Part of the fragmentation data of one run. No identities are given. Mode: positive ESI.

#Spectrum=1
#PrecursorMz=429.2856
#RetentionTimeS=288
质荷比       相对强度
-------------------
429.2838  999
407.0390  128
145.0962  101
351.9555  86
427.2899  86
244.9146  77
177.0171  75
404.1188  75
270.7345  66
313.1227  66
308.0833  64
193.1337  59
224.9521  59
306.9356  59

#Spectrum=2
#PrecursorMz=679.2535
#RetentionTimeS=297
质荷比       相对强度
-------------------
365.1354  999
337.1018  519
366.1397  240
338.1077  95
366.0924  33
337.0601  32
339.1115  29
179.1480  25
449.2754  25
339.0862  23
600.3552  21

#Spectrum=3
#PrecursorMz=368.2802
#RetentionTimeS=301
质荷比       相对强度
-------------------
366.1387  999
368.2752  596
144.1014  182
267.6996  101
85.0267   90
158.0593  90
160.9868  87
222.9975  82
366.2885  82
307.0844  79
309.2120  79
352.9670  79
85.0158   76
247.0876  76

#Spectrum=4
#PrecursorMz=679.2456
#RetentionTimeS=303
质荷比       相对强度
-------------------
365.1357  999
337.1033  413
366.1400  180
338.1055  90
337.0611  45
367.1472  25
408.0670  22
366.0940  21

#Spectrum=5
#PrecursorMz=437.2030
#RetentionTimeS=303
质荷比       相对强度
-------------------
121.0410  999
299.2633  746
435.2231  596
421.0421  566
418.0441  492
399.0383  477
84.0776   432
322.1399  402
329.1044  402
376.2129  402
195.9731  388
321.0184  388
231.1055  373
304.2008  373

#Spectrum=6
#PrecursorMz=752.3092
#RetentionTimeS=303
质荷比       相对强度
-------------------
437.1992  999
438.2005  432
439.2035  141
258.1390  108
337.9760  89
599.4157  89
619.0380  82
466.9930  71
436.0657  68
610.2585  68
166.0838  66
630.2434  66
192.0817  63
652.9970  63

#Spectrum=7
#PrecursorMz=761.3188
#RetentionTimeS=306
质荷比       相对强度
-------------------
475.1702  999
299.1384  551
300.1425  304
583.2461  255
759.2853  219
476.1566  162
239.1173  144
241.1285  136
588.6799  129
477.1711  121
429.1654  113
284.1066  103
585.2668  103
301.1459  95

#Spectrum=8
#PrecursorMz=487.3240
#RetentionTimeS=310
质荷比       相对强度
-------------------
487.3221  999
413.2450  201
447.2140  199
429.2043  168
412.1981  118
177.0706  105
173.0792  96
445.2908  92
465.2349  85
105.0396  83
466.2334  83
378.6514  78
409.1936  78
269.1734  76

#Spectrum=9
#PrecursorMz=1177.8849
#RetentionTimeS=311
质荷比       相对强度
-------------------
357.2783  999
358.2824  335
785.5914  277
786.5942  189
375.2861  121
787.5942  71
376.2922  40
393.3026  38
785.4631  26
767.6091  24
275.1980  22
359.2813  22
215.1756  22
221.1534  22

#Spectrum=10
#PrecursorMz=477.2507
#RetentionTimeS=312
质荷比       相对强度
-------------------
449.2555  999
450.2605  262
467.2643  211
280.1379  163
82.9472   160
287.1349  150
260.0325  128
431.1976  115
389.6872  99
472.2303  99
240.0852  96
414.2501  96
431.1106  96
432.3257  96

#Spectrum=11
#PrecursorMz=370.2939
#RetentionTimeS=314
质荷比       相对强度
-------------------
370.2884  999
242.9271  693
85.0273   653
307.9899  639
231.9659  573
301.0057  546
234.9868  493
348.7189  493
181.8320  480
275.7325  466
229.1246  426
355.9522  426
328.9916  413
187.0991  400

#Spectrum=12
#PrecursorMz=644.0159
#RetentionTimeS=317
质荷比       相对强度
-------------------
644.0163  999
337.0997  207
137.0984  116
331.1785  116
460.1983  116
641.3629  110
283.1054  107
149.0580  101
173.0222  101
296.1003  97
192.9292  94
321.0419  94
549.3914  91
151.1477  88

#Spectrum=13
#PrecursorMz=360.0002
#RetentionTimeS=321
质荷比       相对强度
-------------------
163.0753  999
358.2980  290
105.0367  115
178.0164  109
288.9826  109
358.2598  109
341.2934  105
217.9977  99
327.1116  93
120.0313  83
211.1280  83
164.0779  80
307.9948  80
157.0835  77

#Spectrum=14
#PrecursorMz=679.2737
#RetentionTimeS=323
质荷比       相对强度
-------------------
365.1344  999
337.1053  724
366.1396  298
338.1040  119
367.1407  40
339.1095  36
542.1207  32
289.3100  30
677.3524  30
337.0610  29
367.2393  26
508.6738  26
361.1984  25
234.9966  23

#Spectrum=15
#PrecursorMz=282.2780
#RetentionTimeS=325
质荷比       相对强度
-------------------
282.2810  999
252.2707  169
81.0696   100
198.0112  94
107.0781  89
184.0712  86
272.1770  86
177.0163  83
139.0776  78
101.0586  75
108.0875  75
152.9529  64
206.0634  64
262.2485  64

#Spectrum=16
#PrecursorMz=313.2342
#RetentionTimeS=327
质荷比       相对强度
-------------------
149.0589  999
105.0323  121
313.2342  105
150.0614  40

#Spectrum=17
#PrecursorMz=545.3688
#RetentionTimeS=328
质荷比       相对强度
-------------------
545.3657  999
337.1034  397
233.0836  310
177.0181  102
478.5489  99
542.2104  99
188.1223  93
337.0401  90
209.0653  86
426.7000  86
335.9191  83
502.0296  83
215.0356  80
509.2131  80

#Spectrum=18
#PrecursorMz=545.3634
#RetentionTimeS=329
质荷比       相对强度
-------------------
545.3669  999
337.1068  426
446.9976  101
483.2175  99
322.1324  88
538.1907  88
295.0097  86
352.1963  83
504.3616  83
350.9275  80
369.9140  80
162.1097  73
329.1389  73
335.0851  73

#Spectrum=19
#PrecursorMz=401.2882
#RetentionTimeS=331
质荷比       相对强度
-------------------
401.2859  999
399.3123  290
384.3095  134
115.9628  105
133.9691  95
377.0048  86
105.0334  74
113.9620  64
254.9574  64
245.9336  59
399.0768  59
223.1471  54
185.1254  53
399.1924  50

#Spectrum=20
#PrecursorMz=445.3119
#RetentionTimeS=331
质荷比       相对强度
-------------------
445.3167  999
443.3407  152
318.2691  138
366.1564  117
101.0679  110
325.2144  107
340.2557  107
429.3437  107
84.9608   100
287.1043  96
145.0514  93
149.0136  93
185.0952  93
308.0703  93

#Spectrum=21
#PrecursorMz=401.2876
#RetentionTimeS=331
质荷比       相对强度
-------------------
401.2860  999
399.3073  380
384.3128  203
149.0627  201
399.0994  163
133.9710  154
378.0073  143
159.0072  110
377.0001  110
115.9588  103
372.2898  92
335.9960  87
368.9841  87
366.9900  85

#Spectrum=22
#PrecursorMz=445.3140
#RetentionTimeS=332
质荷比       相对强度
-------------------
445.3107  999
443.3331  196
346.2040  101
410.3262  101
408.0800  93
244.1792  90
292.9345  87
298.3363  81
304.1669  81
443.0777  81
149.0613  76
386.7596  76
418.9806  76
229.0979  73

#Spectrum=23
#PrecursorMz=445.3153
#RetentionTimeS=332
质荷比       相对强度
-------------------
445.3134  999
443.3480  257
411.3242  136
419.1781  109
249.9674  92
255.0573  87
316.0305  84
270.9166  82
409.2545  74
180.0749  67
287.1408  67
336.1807  67
381.1145  64
133.1029  62

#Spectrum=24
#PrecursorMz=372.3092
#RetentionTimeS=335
质荷比       相对强度
-------------------
149.0627  999
85.0260   839
336.3102  777
144.1041  740
360.0042  666
348.9990  617
339.7270  605
102.0536  444
258.9461  432
116.0039  395
116.0708  395
85.0090   370
174.9707  358
212.9139  358

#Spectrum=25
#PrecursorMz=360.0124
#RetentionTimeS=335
质荷比       相对强度
-------------------
163.0740  999
105.0345  275
164.0767  123
340.1715  92
266.0733  80
99.9907   77
275.0289  77
358.2668  72
225.1015  70
267.2849  70
249.1449  65
135.0468  63
230.1291  63
165.0800  60

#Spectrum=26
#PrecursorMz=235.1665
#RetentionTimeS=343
质荷比       相对强度
-------------------
235.1701  999
179.1074  122
187.0862  96
119.0882  65
169.9613  65
203.0300  60
97.9908   57
176.1118  57
140.9980  52
151.9776  49
192.9456  47
130.0858  44
133.9633  42

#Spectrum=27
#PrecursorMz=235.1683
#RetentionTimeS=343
质荷比       相对强度
-------------------
235.1687  999
179.1003  130
176.0563  39
194.9350  38
123.0792  37
194.9127  37
192.1128  35
105.0340  32
180.1120  30
193.9742  30
159.0035  27
175.1266  27
120.0809  23
165.1174  20

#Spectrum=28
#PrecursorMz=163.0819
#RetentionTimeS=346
质荷比       相对强度
-------------------
105.0353  999
106.0175  170
140.0299  133
155.9857  133
123.0760  122
115.9984  101
145.0157  96

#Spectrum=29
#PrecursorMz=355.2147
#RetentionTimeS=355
质荷比       相对强度
-------------------
320.2943  999
338.3042  362
308.3008  193
321.2952  193
337.2112  133
355.2135  110
77.0048   104
185.0437  98
290.2843  98
313.1871  98
322.3141  98
211.2173  95
295.1059  95
330.1236  95

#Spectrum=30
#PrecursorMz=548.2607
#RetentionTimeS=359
质荷比       相对强度
-------------------
300.1974  999
272.2009  730
153.1273  567
120.0798  474
249.0670  403
232.0423  298
337.1015  219
233.0439  193
546.3711  184
250.0753  181
129.9944  143
301.1948  138
338.1065  114
197.0106  98

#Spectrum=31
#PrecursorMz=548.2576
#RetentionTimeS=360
质荷比       相对强度
-------------------
272.2005  999
300.1968  648
249.0696  624
153.1264  597
120.0813  387
232.0454  253
337.1045  145
272.1573  104
338.0948  80
301.2088  73
465.1549  69
129.9959  63
291.0217  61
450.2969  61

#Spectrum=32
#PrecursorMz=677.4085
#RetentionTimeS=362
质荷比       相对强度
-------------------
365.1374  999
337.1046  497
366.1386  226
677.4108  194
338.1085  55
367.1323  54
631.3913  38
365.0847  36
365.0588  33
339.1131  32
632.4056  27
282.3098  24
180.1155  21
471.5299  20

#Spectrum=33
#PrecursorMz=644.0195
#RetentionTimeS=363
质荷比       相对强度
-------------------
149.0591  999
365.1360  890
337.1042  745
228.0620  654
343.1111  617
295.9771  545
427.1263  545
257.9767  526
296.9496  526
369.1956  508
479.8177  508
509.2173  472
365.0636  454
486.1018  454

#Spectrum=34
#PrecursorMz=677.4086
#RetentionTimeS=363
质荷比       相对强度
-------------------
365.1364  999
337.1038  437
366.1404  120
677.4113  94
338.1070  93
632.4100  30
260.2214  28
365.0858  27
164.0747  22
351.6621  20
551.3083  20

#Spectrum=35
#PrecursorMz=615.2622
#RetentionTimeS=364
质荷比       相对强度
-------------------
337.1059  999
287.9597  100
338.1100  90
291.9368  70
247.9366  69
245.9356  67
391.0213  67
350.9590  65
165.0455  62
292.9284  59
393.9747  55
207.9491  54
221.2675  54
241.9432  54

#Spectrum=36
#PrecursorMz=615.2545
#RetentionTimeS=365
质荷比       相对强度
-------------------
337.1021  999
338.1077  240
247.9358  162
246.9256  124
269.9380  124
415.9647  118
365.1331  115
267.9435  113
311.9439  100
204.1220  89
173.0661  82
182.9728  80
216.9175  75
315.0862  75

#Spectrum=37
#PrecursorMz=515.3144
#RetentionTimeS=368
质荷比       相对强度
-------------------
459.2477  999
104.1053  525
515.3176  518
313.2730  180
146.9804  156
460.2572  132
86.0994   93
271.9414  90
216.9819  78
478.3313  69
352.1580  63
215.0229  56
314.2929  54
133.0888  51

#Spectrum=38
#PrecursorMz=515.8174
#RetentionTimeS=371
质荷比       相对强度
-------------------
459.2463  999
104.1071  697
146.9807  287
313.2724  270
460.2512  264
86.0979   215
105.1111  139
515.8119  117
315.2847  49
478.3233  49
278.9314  46
289.6922  42
153.0718  40
504.0264  39

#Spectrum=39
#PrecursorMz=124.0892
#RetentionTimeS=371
质荷比       相对强度
-------------------
124.0870  999
79.0542   29
83.0616   25
84.9590   21
84.0824   20

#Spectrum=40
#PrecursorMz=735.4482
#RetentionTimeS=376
质荷比       相对强度
-------------------
735.4467  999
337.1157  92
365.1407  88
380.1395  81
629.2712  81
631.4006  75
733.9378  69
407.0699  67
640.3216  66
578.8129  64
419.1760  58
654.9838  58
372.0716  56
427.7325  56

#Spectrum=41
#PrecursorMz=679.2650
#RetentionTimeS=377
质荷比       相对强度
-------------------
365.1345  999
337.1055  788
366.1390  287
338.0995  74
367.1349  33
292.2480  32
107.0256  29
518.3143  29
236.0430  26
196.9601  24
197.0180  24
642.0789  24
267.1339  24
339.1034  24

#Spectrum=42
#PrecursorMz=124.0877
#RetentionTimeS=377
质荷比       相对强度
-------------------
124.0856  999
116.9695  28
113.9648  25
107.0518  23

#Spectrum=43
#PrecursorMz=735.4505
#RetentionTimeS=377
质荷比       相对强度
-------------------
735.4531  999
689.4538  188
732.5208  126
607.9141  120
646.7850  114
570.9525  104
541.9331  101
312.1940  97
329.6565  94
649.5727  94
235.8371  91
250.9097  84
487.2835  81
586.3093  81

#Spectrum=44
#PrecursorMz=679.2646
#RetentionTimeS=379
质荷比       相对强度
-------------------
365.1361  999
337.1030  519
366.1376  215
338.1082  121
367.1395  26
339.1114  23

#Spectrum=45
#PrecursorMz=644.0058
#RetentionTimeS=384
质荷比       相对强度
-------------------
644.0115  999
337.1060  245
641.4013  110
177.0007  101
425.2346  98
227.0708  95
640.9985  95
518.3095  92
561.0289  89
401.0222  86
511.5222  86
217.1903  81
627.0618  75
335.1839  72

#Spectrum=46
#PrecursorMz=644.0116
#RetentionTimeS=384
质荷比       相对强度
-------------------
644.0098  999
317.0616  86
337.0998  81
179.0147  68
357.2858  59
173.0210  57
135.0768  55
305.1594  55
641.5212  55
252.2769  54
608.0947  54
498.2963  52
125.0349  50
284.2986  48

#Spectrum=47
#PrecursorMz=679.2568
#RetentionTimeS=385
质荷比       相对强度
-------------------
365.1353  999
337.1024  458
366.1391  205
338.1045  60
677.4066  43
339.1098  35
545.3488  29

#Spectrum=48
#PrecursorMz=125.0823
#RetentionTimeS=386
质荷比       相对强度
-------------------
84.9606   999
107.0622  999
84.0538   490
99.0990   436
109.0588  400
102.9732  382

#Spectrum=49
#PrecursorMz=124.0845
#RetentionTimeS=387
质荷比       相对强度
-------------------
124.0867  999
107.0572  22
111.0420  18
79.0554   16
99.9443   12
83.0613   11
84.0461   11
108.0647  10

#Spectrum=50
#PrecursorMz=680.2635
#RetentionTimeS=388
质荷比       相对强度
-------------------
365.1339  999
337.1041  542
366.1382  288
338.1072  118
365.0741  49
337.0088  44
364.9036  34
367.1385  28
339.1103  24
678.4260  24
335.0421  24
413.2244  24
228.0658  23
364.3640  23

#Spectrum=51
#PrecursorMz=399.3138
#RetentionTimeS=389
质荷比       相对强度
-------------------
85.0285   999
337.1071  536
144.1024  475
133.9639  376
341.2649  370
368.9973  370
163.1144  241
257.2549  241
397.1730  234
234.2935  222
345.1279  222
397.2767  210
115.9561  203
257.0281  185

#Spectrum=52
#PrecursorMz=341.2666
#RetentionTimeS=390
质荷比       相对强度
-------------------
341.2626  999
163.0727  926
339.1074  404
105.0337  274
283.2631  274
129.0891  130
339.1956  103
288.9504  100
336.8700  92
165.1230  65
202.8804  65
214.8760  65
196.9797  62
339.1461  62

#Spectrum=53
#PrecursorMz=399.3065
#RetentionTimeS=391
质荷比       相对强度
-------------------
399.3100  999
85.0284   172
303.1622  91
336.9831  91
387.0186  89
109.1034  86
371.0644  81
317.1509  68
338.9780  68
159.0062  66
187.1129  66
346.9899  66
223.1395  63
245.9429  63

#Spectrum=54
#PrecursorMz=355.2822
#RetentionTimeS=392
质荷比       相对强度
-------------------
355.2809  999
353.0836  129
332.3235  80
331.3068  75
353.2580  75
111.1188  63
136.9981  61
298.2302  59
313.8764  58
349.3136  55
227.0044  48
113.0966  45
237.9368  45
327.0033  45

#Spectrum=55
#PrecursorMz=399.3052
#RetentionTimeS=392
质荷比       相对强度
-------------------
399.3072  999
85.0289   379
367.0125  111
133.0646  85
115.9627  74
389.9126  74
221.2291  67
378.0069  67
215.0245  65
94.0767   63
337.1080  61
86.0361   59
149.0587  57
244.9316  57

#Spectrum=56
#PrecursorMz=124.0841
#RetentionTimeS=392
质荷比       相对强度
-------------------
124.0864  999
83.0610   20
84.0670   18
99.9495   11
107.0563  11
114.9650  9
84.0431   8

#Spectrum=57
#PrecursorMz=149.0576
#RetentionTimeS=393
质荷比       相对强度
-------------------
149.0598  999
105.0324  514
107.0818  48
113.9620  42

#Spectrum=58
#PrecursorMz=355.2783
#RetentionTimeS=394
质荷比       相对强度
-------------------
331.2929  999
335.1814  600
217.0246  527
141.1069  490
251.0977  490
311.0110  436
353.2125  436
147.0463  418
223.1523  399
128.1084  363
293.1234  363
313.8632  363
259.1497  345
309.1768  327

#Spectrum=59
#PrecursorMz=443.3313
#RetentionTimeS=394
质荷比       相对强度
-------------------
443.3318  999
309.1245  77
299.1617  73
333.1072  71
103.0386  66
142.0599  64
382.1897  62
316.1055  58
409.3593  53
441.3242  51
284.2032  49
308.1167  49
397.1297  49
150.9796  47

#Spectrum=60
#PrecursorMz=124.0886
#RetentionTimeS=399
质荷比       相对强度
-------------------
124.0868  999
107.0593  26
102.9694  19

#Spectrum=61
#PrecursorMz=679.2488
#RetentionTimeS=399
质荷比       相对强度
-------------------
365.1384  999
337.1036  377
338.1064  100
366.1391  100
135.0016  29
677.4766  23

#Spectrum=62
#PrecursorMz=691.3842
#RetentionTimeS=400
质荷比       相对强度
-------------------
337.1043  999
338.1109  109
689.4546  109
365.1364  104
325.3232  90
302.8269  88
351.1111  74
490.7481  69
608.7560  69
116.0029  64
684.7465  64
162.0529  59
215.0924  59
255.9154  59

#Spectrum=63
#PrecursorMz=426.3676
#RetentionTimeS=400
质荷比       相对强度
-------------------
85.0282   999
86.0318   248
121.1002  230
400.7282  230
157.0853  199
307.0944  186
166.9487  180
125.0332  167
216.9263  167
207.1408  161
137.0534  155
144.0837  155
362.3247  143
144.1010  137

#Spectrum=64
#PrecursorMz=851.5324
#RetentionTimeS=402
质荷比       相对强度
-------------------
851.5303  999
847.6031  161
433.2427  137
721.0511  122
145.0828  119
705.1846  116
203.1233  107
337.0995  100
747.4511  91
168.0740  82
759.5098  82
786.0079  82
835.4927  82
106.9625  79

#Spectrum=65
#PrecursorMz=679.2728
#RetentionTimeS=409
质荷比       相对强度
-------------------
365.1358  999
337.1044  401
366.1405  195
338.1046  80
365.0773  41
677.4167  32
353.1028  23
515.1468  22

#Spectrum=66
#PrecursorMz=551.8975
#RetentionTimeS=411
质荷比       相对强度
-------------------
83.0891   999
337.1040  799
186.1212  749
244.1608  716
215.1467  682
405.1257  616
361.1488  566
109.0238  549
175.1293  549
141.0972  533
278.9583  516
155.0165  500
114.0569  483
363.1838  483

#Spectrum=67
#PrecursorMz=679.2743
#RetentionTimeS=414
质荷比       相对强度
-------------------
365.1370  999
337.1038  542
366.1438  230
338.1159  78
677.4131  44
677.0300  35
367.1405  26
261.1042  25
473.0154  24
190.0917  24
292.1202  21
290.8957  20

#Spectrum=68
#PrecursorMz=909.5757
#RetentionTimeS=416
质荷比       相对强度
-------------------
909.5758  999
863.5790  170
864.5831  134
905.6175  119
906.6437  91
357.1814  75
901.4507  75
255.1793  65
277.2166  60
299.1614  60
562.8185  60
888.3969  60
406.3429  58
409.7973  56

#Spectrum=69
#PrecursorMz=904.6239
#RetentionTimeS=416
质荷比       相对强度
-------------------
87.0430   999
904.6178  954
863.5689  573
337.1086  494
864.5961  427
203.1252  415
326.9229  382
345.9058  382
864.5474  382
555.0446  348
434.7722  337
476.0143  337
226.1236  326
453.8709  314

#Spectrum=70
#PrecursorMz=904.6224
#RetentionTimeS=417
质荷比       相对强度
-------------------
904.6321  999
87.0439   645
377.4332  390
863.5820  354
89.0327   336
337.0975  336
901.8173  318
82.9472   309
585.3786  309
869.1141  281
357.2725  263
233.1736  245
289.8416  227
329.8404  227

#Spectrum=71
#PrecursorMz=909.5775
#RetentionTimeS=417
质荷比       相对强度
-------------------
909.5724  999
863.5980  83
905.6221  80
420.2466  57
864.5402  56
87.0453   54
895.8066  53
906.6974  50
613.4697  44
889.4913  44
906.6538  44
337.0913  41
465.5209  41
473.2196  41

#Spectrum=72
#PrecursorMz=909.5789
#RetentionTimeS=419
质荷比       相对强度
-------------------
909.5677  999
863.5803  140
204.0836  121
867.7207  118
748.4724  112
650.6075  102
115.0749  99
337.1053  99
304.1327  96
311.0854  96
416.2336  96
455.9141  96
750.8512  90
882.2614  84

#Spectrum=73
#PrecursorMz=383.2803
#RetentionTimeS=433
质荷比       相对强度
-------------------
383.2759  999
87.0490   223
381.1299  152
191.0263  100
283.2881  100
341.1223  97
256.9993  94
167.1415  87
135.1130  84
381.2731  84
269.1875  81
159.0322  78
196.1229  71
233.1806  68

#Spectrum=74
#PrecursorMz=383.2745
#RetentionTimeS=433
质荷比       相对强度
-------------------
383.2780  999
381.1366  190
379.0406  112
358.1629  106
363.3279  106
121.0996  100
151.1094  91
119.0801  87
341.2034  87
194.0479  84
281.1369  84
194.0938  78
321.3105  78
131.0732  75

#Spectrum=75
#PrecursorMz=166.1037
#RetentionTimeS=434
质荷比       相对强度
-------------------
124.0875  999
125.0854  276
149.0329  107
150.0645  105
123.0963  95
125.0604  64
148.0809  64
149.0727  64
107.0416  61

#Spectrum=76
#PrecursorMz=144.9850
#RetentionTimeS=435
质荷比       相对强度
-------------------
121.9660  999
144.9815  414
131.9636  153
122.9719  36
123.9639  33
85.0418   28
102.9696  25
87.0445   24
103.9524  22
102.0624  20

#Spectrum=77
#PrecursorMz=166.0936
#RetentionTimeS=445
质荷比       相对强度
-------------------
166.0969  999
124.0868  437
125.0836  98
148.0877  70
84.0443   52
84.0826   35
102.9731  33
82.0263   25
107.0086  24
124.0645  24
126.1007  24
147.0801  24
139.0660  23
83.0565   22

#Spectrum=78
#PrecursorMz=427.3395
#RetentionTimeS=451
质荷比       相对强度
-------------------
427.3357  999
91.0633   107
221.0552  104
325.2390  94
276.1669  91
425.2684  91
167.1440  88
177.1639  88
234.8985  88
350.2551  88
425.3062  84
311.3003  78
352.1053  78
403.1009  78

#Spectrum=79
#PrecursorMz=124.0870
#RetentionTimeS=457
质荷比       相对强度
-------------------
124.0871  999
123.0921  116
123.9635  68
123.0453  6
124.0414  6

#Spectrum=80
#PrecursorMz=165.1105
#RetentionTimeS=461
质荷比       相对强度
-------------------
124.0874  999
165.1114  351
148.0860  157
149.0864  111
125.0813  95
107.0609  67
123.0639  53
138.0697  53
121.0760  51
126.0621  37

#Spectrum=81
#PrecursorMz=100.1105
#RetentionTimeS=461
质荷比       相对强度
-------------------
97.0103   999
97.5127   514
88.5029   426

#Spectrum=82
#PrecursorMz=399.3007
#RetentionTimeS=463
质荷比       相对强度
-------------------
397.2927  999
124.9967  476
312.9319  476
387.0027  460
151.0122  396
216.8863  396
115.9636  381
167.1566  381
325.3006  381
302.9125  365
82.9441   349
239.8566  349
337.1198  349
338.1062  333

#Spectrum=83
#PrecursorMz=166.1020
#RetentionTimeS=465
质荷比       相对强度
-------------------
124.0876  999
125.0835  115
125.0682  108
83.0605   96
148.0895  80
84.0464   68
84.0588   52
107.0623  52
107.9912  52
81.0451   41
108.0552  35
120.0811  35
139.0978  33
137.0740  30

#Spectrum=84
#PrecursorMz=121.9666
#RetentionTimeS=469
质荷比       相对强度
-------------------
121.9639  999
122.0605  350
122.0963  247
121.1029  103
120.9894  91

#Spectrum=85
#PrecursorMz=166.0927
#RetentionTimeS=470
质荷比       相对强度
-------------------
124.0867  999
125.0840  114
123.0731  74
82.0279   70
102.9681  63
109.0063  56
126.0646  51
80.9491   49
108.0059  44
84.0442   42
148.0906  37
149.0598  37

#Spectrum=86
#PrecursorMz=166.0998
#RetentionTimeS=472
质荷比       相对强度
-------------------
166.0979  999
124.0865  579
148.0861  101
149.0825  60
125.0894  47
84.0468   37
125.9883  36
107.0595  32
106.0357  27
162.0708  25
84.0620   23
148.0559  20
138.0875  19
137.0759  19

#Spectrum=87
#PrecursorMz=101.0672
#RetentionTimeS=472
质荷比       相对强度
-------------------
101.0702  999
89.0023   90
88.0267   79
98.0063   65
99.0068   65
97.0280   56

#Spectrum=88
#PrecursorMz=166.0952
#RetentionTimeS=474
质荷比       相对强度
-------------------
124.0869  999
166.0978  862
149.0761  79
125.0919  66
125.0693  52
107.0614  51
124.0667  48
148.0844  33
82.0201   32
83.0589   32
80.0478   27
126.0831  25
84.9585   24
108.0020  23

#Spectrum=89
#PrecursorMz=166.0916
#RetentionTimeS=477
质荷比       相对强度
-------------------
124.0863  999
148.0851  115
125.0908  81
85.0395   77
149.0726  73
125.0728  42
81.0455   39
135.0569  38
82.0270   37
107.0611  34
109.0393  33
126.0854  33
121.0675  30
135.9598  30

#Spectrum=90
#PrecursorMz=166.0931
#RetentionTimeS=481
质荷比       相对强度
-------------------
166.0965  999
124.0879  795
125.0826  177
84.0452   74
149.0894  65
148.0849  51
108.0495  34
82.0639   32
107.0613  32
142.9590  30
136.0990  29
150.0652  26
83.0606   25
121.0761  25

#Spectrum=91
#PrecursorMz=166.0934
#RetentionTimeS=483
质荷比       相对强度
-------------------
124.0862  999
148.0865  171
125.0752  141
121.0759  72
149.0763  67
138.0889  42
84.0431   38
84.0828   33
126.0654  31
121.9699  30
132.0670  26
143.9963  26

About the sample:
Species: Homo sapiens
MS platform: impact
Preparation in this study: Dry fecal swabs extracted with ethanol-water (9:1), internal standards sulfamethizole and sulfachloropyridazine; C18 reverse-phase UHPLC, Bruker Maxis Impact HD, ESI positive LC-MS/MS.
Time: day 12
Clinical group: healthy
Material: feces
Extract: ethanol-water (9:1)
Method: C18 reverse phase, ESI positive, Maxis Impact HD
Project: Malawi Legume Study
Keywords: Stool, metabolomics
